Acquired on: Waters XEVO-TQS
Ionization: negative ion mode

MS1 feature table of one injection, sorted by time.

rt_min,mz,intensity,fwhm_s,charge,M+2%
5.98,257.727,4.9e6,22,-,-
5.98,59.395,3.9e6,10,-,-
5.98,158.341,3.9e6,10,-,-
5.98,61.893,3.6e6,14,-,-
5.98,134.198,3.4e6,8,-,-
5.98,222.187,3.0e6,31,-,-
5.98,310.810,2.9e6,16,-,-
5.98,278.858,2.8e6,41,-,-
5.98,160.198,2.5e6,16,-,-
5.98,113.192,2.4e6,12,-,-
5.98,147.198,2.2e6,18,-,-
5.98,58.306,2.2e6,8,-,-
5.98,278.538,2.2e6,24,-,-
5.98,123.759,1.9e6,18,-,-
6.02,255.357,5.4e6,80,-,-
6.02,221.867,4.5e6,14,-,-
6.02,235.314,4.5e6,18,-,-
6.02,257.535,3.9e6,47,-,-
6.02,326.498,3.1e6,27,-,-
6.02,276.489,3.1e6,63,-,-
6.02,62.213,3.1e6,10,-,-
6.02,183.381,2.7e6,16,-,-
6.02,322.656,2.4e6,18,-,-
6.02,231.344,2.0e6,16,-,-
6.05,137.144,1.1e7,14,-,-
6.05,255.614,8.0e6,88,-,-
6.05,58.499,7.5e6,16,-,-
6.05,256.126,5.9e6,22,-,-
6.05,226.285,4.9e6,14,-,-
6.05,256.190,4.6e6,18,-,-
6.05,133.365,4.1e6,37,-,-
6.05,147.070,2.8e6,41,-,-
6.05,61.701,2.6e6,12,-,-
6.05,278.410,2.2e6,24,-,-
6.08,257.855,4.7e6,35,-,-
6.08,225.325,3.5e6,59,-,-
6.08,225.389,2.9e6,51,-,-
6.08,278.474,2.8e6,57,-,-
6.08,276.681,2.1e6,27,-,-
6.12,255.998,6.9e6,86,-,-
6.12,255.229,4.0e6,86,-,-
6.15,253.564,4.3e6,45,-,-
6.15,277.065,2.3e6,12,-,-
6.19,296.851,1.1e7,12,-,-
6.19,297.427,1.1e7,12,-,-
6.19,296.787,1.0e7,12,-,-
6.19,296.723,9.6e6,12,-,-
6.19,297.555,9.5e6,10,-,-
6.19,297.491,8.9e6,10,-,-
6.19,296.659,7.9e6,10,-,-
6.19,255.934,5.5e6,86,-,-
6.19,226.221,2.1e6,18,-,-
6.19,222.251,1.9e6,10,-,-
6.22,297.363,1.0e7,12,-,-
6.25,297.619,4.7e6,16,-,-
6.25,297.684,4.1e6,16,-,-
6.25,297.812,3.8e6,18,-,-
6.25,246.457,2.6e6,12,-,-
6.29,61.701,3.1e6,14,-,-
6.29,247.289,2.4e6,49,-,-
6.32,134.326,1.2e7,45,-,-
6.32,133.301,1.0e7,14,-,-
6.32,136.439,1.0e7,20,-,-
6.32,136.119,9.0e6,18,-,-
6.32,137.336,3.7e6,12,-,-
6.32,61.637,3.5e6,31,-,-
6.32,58.370,3.4e6,8,-,-
6.32,258.239,2.1e6,8,-,-
6.32,61.573,2.0e6,16,-,-
6.32,138.873,1.9e6,29,-,-
6.36,137.016,1.1e7,22,-,-
6.36,58.499,8.7e6,14,-,-
6.36,134.262,5.3e6,16,-,-
6.36,179.346,4.8e6,14,-,-
6.36,221.931,3.7e6,29,-,-
6.36,61.765,3.1e6,57,-,-
6.36,233.393,3.1e6,20,-,-
6.36,158.341,3.1e6,8,-,-
6.36,169.484,3.0e6,8,-,-
6.36,279.114,2.9e6,8,-,-
6.36,322.912,2.9e6,84,-,-
6.36,322.528,2.6e6,27,-,-
6.36,322.976,2.1e6,24,-,-
6.36,249.978,1.8e6,14,-,-
6.39,136.632,1.1e7,24,-,-
6.39,59.267,9.7e6,18,-,-
6.39,135.735,8.2e6,18,-,-
6.39,137.208,8.0e6,16,-,-
6.39,135.351,7.8e6,14,-,-
6.39,156.292,6.3e6,12,-,-
6.39,137.272,5.5e6,14,-,-
6.39,179.282,5.3e6,20,-,-
6.39,313.564,3.5e6,12,-,-
6.39,313.692,3.3e6,18,-,-
6.39,160.262,2.6e6,14,-,-
6.39,244.984,2.3e6,49,-,-
6.39,322.720,2.3e6,27,-,-
6.39,112.936,1.8e6,16,-,-
6.42,312.027,1.2e7,8,-,-
6.42,312.411,1.2e7,8,-,-
6.42,136.311,1.2e7,18,-,-
6.42,137.080,1.2e7,47,-,-
6.42,312.091,1.1e7,8,-,-
6.42,312.219,1.1e7,10,-,-
6.42,312.347,1.1e7,10,-,-
6.42,312.283,9.5e6,10,-,-
6.42,312.155,9.5e6,10,-,-
6.42,312.475,9.1e6,10,-,-
6.42,312.667,8.5e6,10,-,-
6.42,310.554,8.2e6,8,-,-
6.42,312.603,7.7e6,12,-,-
6.42,312.859,7.6e6,12,-,-
6.42,312.731,7.2e6,10,-,-
6.42,312.795,6.6e6,10,-,-
6.42,313.435,6.4e6,14,-,-
6.42,313.243,6.0e6,16,-,-
6.42,313.179,6.0e6,8,-,-
6.42,313.051,5.9e6,14,-,-
6.42,312.923,5.5e6,16,-,-
6.42,313.628,4.4e6,14,-,-
6.42,313.499,4.3e6,12,-,-
6.42,147.198,4.2e6,27,-,-
6.42,257.791,4.1e6,65,-,-
6.42,310.490,4.0e6,14,-,-
6.42,258.111,3.9e6,18,-,-
6.42,222.059,3.3e6,77,-,-
6.42,313.756,2.8e6,12,-,-
6.42,146.558,2.8e6,31,-,-
6.42,180.307,2.5e6,20,-,-
6.42,322.784,2.3e6,55,-,-
6.42,254.909,2.0e6,22,-,-
6.46,312.987,7.2e6,10,-,-
6.46,313.115,6.3e6,10,-,-
6.46,313.307,4.8e6,14,-,-
6.46,279.050,4.2e6,18,-,-
6.46,278.794,4.2e6,10,-,-
6.46,225.965,3.2e6,55,-,-
6.46,227.246,2.9e6,39,-,-
6.46,278.986,2.8e6,29,-,-
6.46,212.646,2.5e6,49,-,-
6.49,249.914,2.3e6,10,-,-
6.49,276.681,2.2e6,20,-,-
6.59,225.645,2.6e6,10,-,-
6.59,246.393,2.3e6,16,-,-
6.66,324.577,1.2e7,12,-,-
6.66,169.420,1.1e7,14,-,-
6.66,326.690,1.1e7,14,-,-
6.66,326.754,1.1e7,10,-,-
6.66,327.074,8.5e6,14,-,-
6.66,327.202,8.2e6,12,-,-
6.66,326.818,8.0e6,10,-,-
6.66,326.946,7.8e6,14,-,-
6.66,326.882,7.6e6,10,-,-
6.66,327.394,7.6e6,10,-,-
6.66,327.010,7.6e6,16,-,-
6.66,327.266,7.5e6,12,-,-
6.66,327.522,7.3e6,8,-,-
6.66,327.138,7.1e6,12,-,-
6.66,58.434,4.6e6,12,-,-
6.66,327.458,4.3e6,16,-,-
6.66,221.675,4.1e6,49,-,-
6.66,324.385,3.9e6,14,-,-
6.66,221.739,3.4e6,71,-,-
6.66,221.995,3.2e6,90,-,-
6.66,225.453,3.2e6,18,-,-
6.70,59.203,1.2e7,14,-,-
6.70,59.075,1.2e7,12,-,-
6.70,58.627,1.0e7,14,-,-
6.70,58.499,9.4e6,10,-,-
6.70,58.563,8.9e6,12,-,-
6.70,59.331,7.2e6,10,-,-
6.70,324.449,4.2e6,14,-,-
6.70,223.276,3.8e6,45,-,-
6.70,61.829,3.3e6,10,-,-
6.70,225.773,2.9e6,102,-,-
6.70,222.123,2.8e6,67,-,-
6.73,59.267,1.1e7,12,-,-
6.73,133.301,7.9e6,10,-,-
6.73,158.277,6.5e6,14,-,-
6.73,324.513,6.0e6,14,-,-
6.73,156.356,5.2e6,8,-,-
6.73,133.365,4.3e6,8,-,-
6.73,179.410,4.1e6,16,-,-
6.73,62.085,3.6e6,10,-,-
6.73,225.581,2.9e6,16,-,-
6.73,147.326,2.6e6,14,-,-
6.73,233.393,2.4e6,14,-,-
6.73,182.484,2.1e6,43,-,-
6.76,221.483,3.4e6,82,-,-
6.76,183.316,2.7e6,12,-,-
6.76,316.637,2.3e6,16,-,-
6.80,135.287,1.1e7,14,-,-
6.80,221.803,4.3e6,43,-,-
6.80,160.198,4.3e6,14,-,-
6.80,61.637,2.7e6,12,-,-
6.83,236.595,2.0e6,12,-,-
6.87,341.161,8.0e6,6,-,-
6.87,340.905,7.2e6,8,-,-
6.87,341.225,7.2e6,12,-,-
6.87,340.713,6.7e6,16,-,-
6.87,341.417,5.8e6,10,-,-
6.87,340.969,5.1e6,12,-,-
6.87,341.481,4.9e6,12,-,-
6.90,340.521,1.2e7,10,-,-
6.90,340.649,9.3e6,14,-,-
6.90,340.585,8.6e6,12,-,-
6.90,341.097,7.0e6,10,-,-
6.90,341.033,6.4e6,14,-,-
6.90,340.841,5.8e6,20,-,-
6.90,341.289,5.7e6,12,-,-
6.90,340.777,5.7e6,10,-,-
6.90,341.353,4.1e6,14,-,-
6.90,244.407,3.5e6,37,-,-
6.90,257.727,2.4e6,16,-,-
6.93,212.582,3.9e6,51,-,-
6.93,256.126,2.9e6,10,-,-
6.93,248.826,2.0e6,14,-,-
6.97,338.536,4.1e6,27,-,-
6.97,212.518,2.5e6,39,-,-
7.00,249.146,3.3e6,31,-,-
7.00,244.343,2.3e6,39,-,-
7.07,135.287,9.8e6,18,-,-
7.07,325.794,5.9e6,18,-,-
7.07,183.252,5.1e6,39,-,-
7.07,113.128,3.2e6,14,-,-
7.07,312.347,2.9e6,14,-,-
7.07,297.748,2.6e6,20,-,-
7.07,316.829,2.5e6,24,-,-
7.07,169.548,2.5e6,10,-,-
7.10,59.075,1.1e7,16,-,-
7.10,59.331,5.9e6,12,-,-
7.10,137.272,5.7e6,12,-,-
7.10,147.198,4.4e6,16,-,-
7.10,158.341,4.3e6,10,-,-
7.10,61.701,4.1e6,10,-,-
7.10,61.829,3.6e6,12,-,-
7.10,311.835,3.4e6,10,-,-
7.10,236.787,3.3e6,18,-,-
7.10,297.684,3.2e6,39,-,-
7.10,225.901,3.2e6,41,-,-
7.10,296.659,3.1e6,14,-,-
7.10,62.213,3.1e6,10,-,-
7.10,222.187,2.6e6,39,-,-
7.10,112.808,2.6e6,14,-,-
7.14,59.203,1.2e7,10,-,-
7.14,58.691,1.0e7,16,-,-
7.14,136.311,9.7e6,16,-,-
7.14,156.292,9.0e6,16,-,-
7.14,59.267,8.3e6,10,-,-
7.14,244.984,5.2e6,22,-,-
7.14,62.021,4.0e6,20,-,-
7.14,158.405,3.8e6,10,-,-
7.14,236.467,3.3e6,39,-,-
7.14,233.265,3.2e6,33,-,-
7.14,147.326,2.8e6,20,-,-
7.21,340.137,3.0e6,8,-,-
7.21,221.931,2.4e6,14,-,-
7.24,248.826,2.9e6,12,-,-
7.27,212.454,2.0e6,12,-,-
7.34,222.123,3.2e6,22,-,-
7.38,227.182,9.5e6,12,-,-
7.38,227.246,8.0e6,16,-,-
7.38,246.585,6.3e6,67,-,-
7.38,227.310,5.9e6,10,-,-
7.38,227.374,4.9e6,14,-,-
7.38,236.915,4.2e6,20,-,-
7.38,225.517,2.6e6,37,-,-
7.38,159.366,2.5e6,24,-,-
7.41,158.277,9.0e6,14,-,-
7.41,58.755,8.8e6,14,-,-
7.41,159.558,6.1e6,41,-,-
7.41,182.676,4.3e6,47,-,-
7.41,312.987,4.2e6,16,-,-
7.41,133.365,4.2e6,10,-,-
7.41,61.637,4.1e6,14,-,-
7.41,61.893,3.2e6,12,-,-
7.41,225.453,3.1e6,45,-,-
7.41,249.146,2.7e6,18,-,-
7.41,160.262,2.4e6,10,-,-
7.41,255.037,2.0e6,14,-,-
7.44,169.484,1.1e7,20,-,-
7.44,133.301,8.2e6,14,-,-
7.44,58.627,7.6e6,14,-,-
7.44,59.203,7.2e6,14,-,-
7.44,59.267,6.9e6,12,-,-
7.44,297.299,5.2e6,14,-,-
7.44,58.499,5.0e6,10,-,-
7.44,313.243,4.7e6,20,-,-
7.44,61.957,4.2e6,16,-,-
7.44,181.395,4.0e6,8,-,-
7.44,62.149,3.5e6,10,-,-
7.44,213.414,3.4e6,10,-,-
7.44,340.457,3.1e6,16,-,-
7.44,225.581,3.1e6,20,-,-
7.48,58.819,8.3e6,14,-,-
7.48,158.341,5.9e6,10,-,-
7.48,316.957,3.8e6,53,-,-
7.48,61.765,3.8e6,8,-,-
7.48,61.701,3.6e6,10,-,-
7.48,61.829,3.4e6,16,-,-
7.48,59.331,3.2e6,10,-,-
7.48,326.882,3.2e6,18,-,-
7.48,327.074,2.7e6,16,-,-
7.51,59.075,9.6e6,14,-,-
7.51,58.691,7.9e6,16,-,-
7.51,325.730,7.8e6,16,-,-
7.51,59.011,7.0e6,18,-,-
7.51,135.351,5.6e6,20,-,-
7.51,183.188,5.4e6,43,-,-
7.51,244.535,4.6e6,71,-,-
7.51,326.754,4.1e6,20,-,-
7.51,339.880,3.6e6,12,-,-
7.55,253.500,8.3e6,12,-,-
7.55,225.709,4.0e6,71,-,-
7.55,253.885,3.7e6,14,-,-
7.55,340.329,3.6e6,22,-,-
7.55,254.013,2.6e6,10,-,-
7.58,253.116,7.4e6,8,-,-
7.58,253.244,6.9e6,8,-,-
7.58,253.308,6.5e6,6,-,-
7.58,253.372,5.9e6,14,-,-
7.58,253.436,5.9e6,10,-,-
7.58,252.988,5.6e6,6,-,-
7.61,212.454,2.8e6,16,-,-
7.68,278.986,4.1e6,10,-,-
7.68,245.240,3.8e6,27,-,-
7.68,267.908,3.8e6,14,-,-
7.68,234.290,3.4e6,14,-,-
7.68,244.343,2.8e6,12,-,-
7.71,248.634,4.0e6,33,-,-
7.75,246.969,6.2e6,75,-,-
7.75,313.564,4.8e6,37,-,-
7.75,255.934,4.4e6,27,-,-
7.75,132.277,3.5e6,27,-,-
7.75,248.698,3.5e6,59,-,-
7.78,133.301,9.1e6,12,-,-
7.78,244.856,5.8e6,49,-,-
7.78,267.716,4.2e6,18,-,-
7.78,326.818,4.0e6,29,-,-
7.78,311.963,3.8e6,18,-,-
7.78,249.082,3.2e6,41,-,-
7.82,246.777,7.1e6,75,-,-
7.82,311.771,7.0e6,16,-,-
7.82,135.351,7.0e6,14,-,-
7.82,245.176,6.2e6,14,-,-
7.82,160.006,5.5e6,37,-,-
7.82,279.050,5.4e6,16,-,-
7.82,267.652,4.4e6,18,-,-
7.82,326.882,3.7e6,14,-,-
7.82,312.155,3.7e6,39,-,-
7.82,221.547,3.6e6,57,-,-
7.82,278.858,3.6e6,20,-,-
7.82,58.563,3.6e6,10,-,-
7.82,310.426,3.3e6,29,-,-
7.82,338.600,3.3e6,22,-,-
7.85,246.905,7.6e6,45,-,-
7.85,182.740,5.4e6,51,-,-
7.85,62.149,5.3e6,14,-,-
7.85,147.326,5.0e6,16,-,-
7.85,339.816,4.9e6,16,-,-
7.85,159.494,4.8e6,39,-,-
7.85,137.272,4.7e6,14,-,-
7.85,297.684,4.6e6,12,-,-
7.85,159.430,4.2e6,43,-,-
7.85,62.085,4.1e6,10,-,-
7.85,182.548,4.1e6,65,-,-
7.85,221.675,4.1e6,35,-,-
7.85,155.267,4.0e6,14,-,-
7.85,58.883,3.9e6,12,-,-
7.85,267.844,3.3e6,20,-,-
7.85,250.299,3.2e6,12,-,-
7.85,183.252,3.1e6,16,-,-
7.85,62.213,3.0e6,10,-,-
7.88,135.287,1.2e7,14,-,-
7.88,156.292,1.2e7,16,-,-
7.88,325.730,9.7e6,18,-,-
7.88,156.356,8.8e6,12,-,-
7.88,158.341,8.7e6,14,-,-
7.88,169.548,6.1e6,14,-,-
7.88,269.317,5.6e6,20,-,-
7.88,269.637,5.5e6,20,-,-
7.88,316.317,5.1e6,16,-,-
7.88,248.826,5.1e6,24,-,-
7.88,269.701,5.1e6,20,-,-
7.88,339.880,5.0e6,16,-,-
7.88,340.585,4.3e6,18,-,-
7.88,61.637,4.2e6,10,-,-
7.88,62.021,4.0e6,16,-,-
7.88,61.765,4.0e6,10,-,-
7.88,248.506,3.9e6,57,-,-
7.88,181.459,3.4e6,10,-,-
7.88,61.957,3.0e6,10,-,-
7.92,324.513,4.4e6,20,-,-
7.92,269.957,4.3e6,24,-,-
7.92,221.867,4.2e6,53,-,-
7.92,347.436,3.6e6,14,-,-
7.92,340.265,3.5e6,16,-,-
7.92,269.765,3.5e6,24,-,-
7.92,267.780,3.5e6,27,-,-
7.92,269.509,3.4e6,41,-,-
